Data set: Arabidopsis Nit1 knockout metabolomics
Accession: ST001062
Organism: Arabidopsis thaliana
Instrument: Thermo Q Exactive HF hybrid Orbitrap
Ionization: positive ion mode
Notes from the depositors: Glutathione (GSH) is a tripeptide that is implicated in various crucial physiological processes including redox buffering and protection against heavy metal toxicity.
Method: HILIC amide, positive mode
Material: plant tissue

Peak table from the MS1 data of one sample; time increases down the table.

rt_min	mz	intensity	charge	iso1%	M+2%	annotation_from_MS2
0.91	284.2950	6.7e7	1	19	2	C18H38NO+
0.91	314.2692	1.3e7	1	20	-	C18H36NO3+
0.92	286.2378	3.7e7	1	17	2	C16H32NO3+
0.93	270.2430	1.6e7	1	18	1	C16H32NO2+
0.95	666.3337	3.2e7	1	34	8
0.96	450.2337	2.8e8	1	23	4
0.96	455.1889	1.6e7	1	23	4
0.98	217.1073	8.5e7	1	11	1	C10H17O5+
0.98	234.1339	4.2e7	1	11	1	C10H20NO5+
1.01	207.1593	5.6e7	1	11	1	C10H23O4+
1.01	258.2431	1.3e7	1	16	-	C15H32NO2+
1.01	224.1859	1.5e7	1	11	-	C10H26NO4+
1.02	163.1330	3.1e7	1	8	-
1.03	234.0984	2.7e8	1	11	9	C10H20NOS2+
1.03	228.1962	2.0e7	1	14	1	C13H26NO2+
1.04	171.1494	8.0e7	1	10	-
1.05	220.0827	6.1e7	1	9	9	7-Methylsulfinylheptyl isothiocyanate, C9H17NOS2 [M+H]+
1.05	149.1175	2.2e7	1	7	-
1.07	206.0670	1.7e7	1	7	9
1.08	202.1262	5.2e8	1	11	5
1.09	192.0514	1.2e8	1	7	9
1.10	341.2805	2.8e7	1	19	2	CUDA (internal standard), C19H36N2O3 [M+H]+
1.10	178.0357	4.7e8	1	6	10
1.10	114.0374	1.2e8	1	5	4
1.11	188.1106	1.5e8	1	10	4
1.13	191.1102	2.0e7	1	10	4	C9H19O2S+
1.14	174.0949	6.9e7	1	8	4	C8H16NOS+
1.15	124.0759	1.3e7	1	8	-
1.16	204.1444	1.6e7	1	7	-
1.17	121.0860	1.2e7	1	5	2
1.19	160.0791	6.1e8	1	8	5	C7H14NOS+
1.21	163.0900	4.2e7	1	8	5
1.22	101.0421	3.9e7	1	5	5
1.22	168.0455	1.6e7	1	8	5
1.22	146.0634	2.5e9	1	6	4	C6H12NOS+
1.22	129.0369	7.2e7	1	7	4	C6H9OS+
1.22	98.0602	5.6e7	1	5	-	C5H8NO+
1.22	87.0264	3.0e7	1	5	6	C4H7S+
1.22	147.0632	1.6e7	-	-	-
1.22	61.0109	1.2e7	-	-	-
1.22	291.1198	1.2e7	1	13	10	C12H23N2O2S2+
1.24	100.0758	4.8e7	1	5	-
1.24	132.0479	8.5e7	1	5	4	C5H10NOS+
1.26	205.0974	1.5e7	1	12	-	C11H13N2O2+
1.27	244.1910	2.2e7	1	13	-	C13H26NO3+
1.27	226.1804	1.2e7	1	12	-
1.29	117.1023	3.1e7	1	6	-	C5H13N2O+
1.30	114.0914	2.5e8	1	7	-
1.34	336.1082	5.4e7	1	17	-
1.34	268.0134	3.3e7	1	8	13
1.34	353.1348	1.9e7	1	18	-	C16H21N2O7+
1.35	170.1177	4.3e7	1	8	-	C9H16NO2+
1.35	188.1283	2.4e7	1	9	-	C9H18NO3+
1.35	162.0407	1.3e7	1	8	-	C6H12NS2+
1.36	265.1043	5.6e7	-	-	-	C10H21N2O2S2+
1.36	210.0079	3.6e7	1	6	13
1.36	294.0290	1.4e7	-	-	-
1.36	575.1767	2.0e7	1	32	7	C28H31O13+
1.37	369.1185	3.9e7	1	18	3	C17H21O9+
1.37	195.1230	3.8e7	1	9	1
1.37	239.1492	2.0e7	1	11	1
1.37	328.3214	2.0e7	1	20	-
1.37	300.2021	1.7e7	1	11	-	C12H26O7 [M+NH4]+
1.37	335.1606	1.4e7	1	18	2	C17H23N2O5+
1.37	256.1757	1.3e7	1	12	-	C10H22O6 [M+NH4]+
1.37	354.0681	1.3e7	1	11	6
1.38	344.2285	1.7e7	1	16	2	C14H34NO8+
1.39	344.3084	3.1e7	1	22	31
1.40	300.2901	6.2e7	1	19	2
1.40	326.3422	2.2e7	1	21	2
1.41	89.0711	2.1e7	1	4	-
1.42	151.0967	2.0e7	1	7	-
1.43	116.0530	5.0e7	1	5	4	C5H10NS+
1.43	180.0513	3.7e7	1	6	9	C6H14NOS2+
1.43	220.1368	3.0e7	1	11	5	C10H22NO2S+
1.46	272.2587	1.3e8	1	18	1	C16H34NO2+
1.47	286.3107	4.6e7	1	19	2
1.48	123.0554	9.0e7	1	6	-
1.49	270.3159	4.0e7	1	19	2	C18H40N+
1.52	102.0374	1.6e7	1	5	5	C4H8NS+
1.54	256.2637	6.1e7	1	17	1	C16H34NO+
1.58	186.2218	5.8e7	1	13	1	C12H28N+
1.58	144.9823	4.3e7	1	4	45
1.60	244.2274	4.4e7	1	15	1	C14H30NO2+
1.63	228.2325	5.1e7	1	15	1	C14H30NO+
1.66	256.3002	2.6e7	1	18	2	C17H38N+
1.74	490.9809	1.7e7	1	15	63
1.86	137.0632	1.7e7	1	6	5
1.87	441.1369	2.4e7	1	19	4	C18H26NaO11+
1.92	436.1817	4.0e8	1	21	4
1.92	239.0916	3.9e7	1	13	1	C12H15O5+
1.98	257.1022	1.3e7	1	13	2	C12H17O6+
2.02	192.0657	6.8e7	1	11	-
2.06	207.1382	5.5e7	1	14	1	C13H19O2+
2.06	404.2284	4.2e7	1	20	4	C19H34NO8+
2.06	225.1487	2.4e7	1	14	-	C13H21O3+
2.08	237.1124	3.2e7	1	14	1	C13H17O4+
2.08	209.1538	2.9e7	1	14	1
2.08	302.1238	1.3e7	1	14	2	C13H20NO7+
2.10	191.1432	3.6e7	1	14	-
